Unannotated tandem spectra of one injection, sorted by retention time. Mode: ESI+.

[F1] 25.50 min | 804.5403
major: 786.6287. moderate: 184.0596; 648.5092; 704.5383; 769.6525; 770.6405. minor: 686.5669; 745.6123; 768.6368; 772.5254; 787.5460.

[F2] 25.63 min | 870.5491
major: 852.6881. moderate: 184.1196; 824.6721; 834.6932. minor: 478.4466; 685.6975; 710.7109; 729.6903; 742.6273; 784.6764; 811.6863; 836.7202; 853.6051.

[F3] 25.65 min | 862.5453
major: 844.6421. moderate: 184.0613; 634.5621; 646.5698; 660.4957; 690.5642; 702.5698; 718.5144; 762.6329. minor: 672.5858; 677.7605; 689.6085; 716.6090; 721.6152; 722.5681; 826.6879; 828.6810; 845.4631.

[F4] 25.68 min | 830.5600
major: 812.6958. moderate: 184.0506; 794.6875. minor: 496.4576; 645.6018; 672.5596; 758.7755; 796.7202.

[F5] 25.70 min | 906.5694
major: 888.7319. moderate: 622.5421; 746.5934; 762.5817; 788.6040; 870.7052. minor: 184.0695; 506.5548; 668.5903; 674.6494; 682.5834; 688.5746; 716.6462; 760.7268; 770.5726; 790.6317; 806.6230; 887.8470.

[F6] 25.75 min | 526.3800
major: 104.1071; 184.0733. moderate: 105.1104; 185.0770; 186.0775; 508.3662; 526.3764.

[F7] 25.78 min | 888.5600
major: 870.7083. moderate: 184.0278; 506.4630; 852.6534. minor: 660.5841; 672.5804; 686.5789; 703.6818; 728.5922; 744.5713; 760.5966; 770.6317; 800.6105; 854.6851; 856.6650; 869.7063; 871.6659.

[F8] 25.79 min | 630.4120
major: 267.1994; 364.3239. moderate: 489.5128; 612.5414. minor: 175.1500; 183.1371; 390.3637; 571.4595.

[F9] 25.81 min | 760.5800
major: 184.0975. moderate: 742.6621. minor: 185.0726; 575.6030.

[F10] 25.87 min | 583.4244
major: 565.5431. moderate: 525.4867; 547.6301; 564.6298; 566.5651. minor: 215.1770; 460.6537; 485.5292; 509.1527; 522.8809; 523.5391; 524.5240; 526.5696; 527.4586; 537.6427; 548.5520; 551.5759; 574.3161.

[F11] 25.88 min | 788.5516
major: 770.6433. moderate: 184.0378; 648.5614; 688.5746. minor: 603.7574; 647.6161; 752.5923; 771.6788.

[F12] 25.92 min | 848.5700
major: 830.6735. moderate: 184.0502; 730.7157; 760.5981; 812.6847; 814.7134. minor: 663.6483; 674.5950; 676.6062; 688.5553; 704.5641; 707.6300; 712.5366; 748.6255; 759.6239; 789.6173; 796.6927; 816.6948.

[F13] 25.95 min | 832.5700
major: 814.6553. moderate: 184.0293; 796.6730. minor: 355.0735; 496.3934; 562.3724; 647.6930; 674.5588; 691.6041; 714.5785; 773.6469; 798.7401; 815.8070.

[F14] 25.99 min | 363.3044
major: 99.1333; 223.2248; 247.1261; 345.3729. moderate: 149.1034; 157.1077; 195.1481; 199.1801; 209.1759; 211.1902; 237.2280; 251.2523; 265.2178; 279.3053; 303.2861; 305.3660; 307.2705; 346.3870.

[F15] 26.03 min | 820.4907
major: 802.6316. moderate: 184.0482; 364.3251; 457.3386; 660.5674; 679.6807; 761.5760. minor: 419.2117; 431.3617; 437.4113; 630.5345; 635.6830; 648.5691; 674.5602; 702.5360; 784.6522; 788.6310; 803.5634.

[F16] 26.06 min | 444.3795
major: 426.4525. moderate: 384.4700; 399.4676; 427.3853. minor: 311.3751; 318.3779; 325.4025; 368.3446; 381.4119; 382.9718; 385.3046; 386.3757; 387.8659; 402.2313; 408.4058; 409.3923; 416.7788; 428.2191.

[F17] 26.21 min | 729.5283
major: 184.0266; 669.5231; 711.5981. moderate: 185.0029; 670.5399; 671.5618; 710.6233; 712.4753. minor: 467.5239; 545.5651; 546.4644; 588.5601; 631.7026; 653.5785; 668.6984; 676.4911; 685.7411; 697.6879.

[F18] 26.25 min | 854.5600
major: 836.7113. moderate: 669.6061; 795.6302; 818.6686. minor: 184.0437; 713.6317; 740.6329; 820.7125; 837.6963.

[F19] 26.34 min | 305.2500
major: 175.1355; 287.2685. moderate: 135.1089; 139.1062; 149.1003; 151.0988; 165.1648; 177.1523; 203.1335. minor: 109.0857; 123.0425; 161.1061; 163.1999; 189.1956; 217.2082; 231.2262; 249.2494; 259.2404.

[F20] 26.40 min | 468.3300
major: 294.3152; 296.3221; 314.3323; 450.3241; 468.3338. moderate: 295.3185; 312.3255; 313.3289; 394.2982. minor: 353.3504; 393.2937; 448.3209.

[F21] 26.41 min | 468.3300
major: 449.5039; 450.4571. minor: 448.4956.

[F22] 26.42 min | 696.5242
major: 227.2195. moderate: 171.1592; 678.6022; 679.5985. minor: 227.8496; 271.2500; 638.5893.

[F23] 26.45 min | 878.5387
major: 594.5370; 640.5143; 646.5367; 860.6847. moderate: 184.1101; 634.5889; 654.5469; 660.5724; 688.6721; 689.5768; 718.5803; 819.6632; 842.8014. minor: 671.6819; 684.5122; 732.6699; 762.5059; 861.7214.

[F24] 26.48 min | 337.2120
major: 319.3436. moderate: 277.2946; 301.3293; 320.3663. minor: 111.1388; 165.0574; 193.2196; 211.2658; 221.2029; 235.2084; 239.2102; 253.3033; 267.3046; 279.3481; 281.3258; 291.3215; 295.3635; 309.3627.

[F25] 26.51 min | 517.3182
major: 377.3750; 391.2486; 499.4875. moderate: 170.2180; 187.0896; 250.9811; 457.3968; 459.5012; 472.3922; 481.4169; 498.7383; 500.4240. minor: 235.2012; 317.3073; 441.2642; 454.4845; 471.3671; 485.4374.

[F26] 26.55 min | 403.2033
major: 347.1705. moderate: 385.3533. minor: 283.2734; 291.1005; 348.1539.

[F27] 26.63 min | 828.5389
major: 810.6635. moderate: 184.0542; 792.6436. minor: 769.5741.

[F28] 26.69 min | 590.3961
major: 132.0840; 573.5219. moderate: 572.5889. minor: 390.3972; 392.3216; 418.3486; 449.4775; 529.3995; 530.5051; 531.4564; 532.4997; 546.6516; 555.5174; 571.9258; 581.8726.

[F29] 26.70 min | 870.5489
major: 852.6890. moderate: 184.1009; 744.5997; 811.6522; 834.6740. minor: 685.7188; 726.5632; 729.6573; 782.6553; 793.6180; 794.7021; 810.8011; 836.6991; 838.8037; 853.7491.

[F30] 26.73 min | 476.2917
major: 459.3772. moderate: 420.4050; 458.4465. minor: 355.3944; 389.1242; 403.3593; 415.2638; 416.4439; 417.3961; 418.3561; 419.3943; 431.4373; 432.4236; 433.4081; 440.7189; 441.4283; 444.5457; 457.5178.

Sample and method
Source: Mus musculus; MERS coronavirus
Acquired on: LTQ Orbitrap Velos
Method: lipidomics LC-MS/MS positive mode, LTQ Orbitrap Velos, HSS T3
Treatment: icMERS-CoV MA1 infection, 5x10^6 pfu
Time: day 4
Material: lung
Dose: 5x10^6 pfu
Strain: C57BL/6J-hDPP4
Data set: Mouse lung lipidome response to an icMERS coronavirus MM001
MassIVE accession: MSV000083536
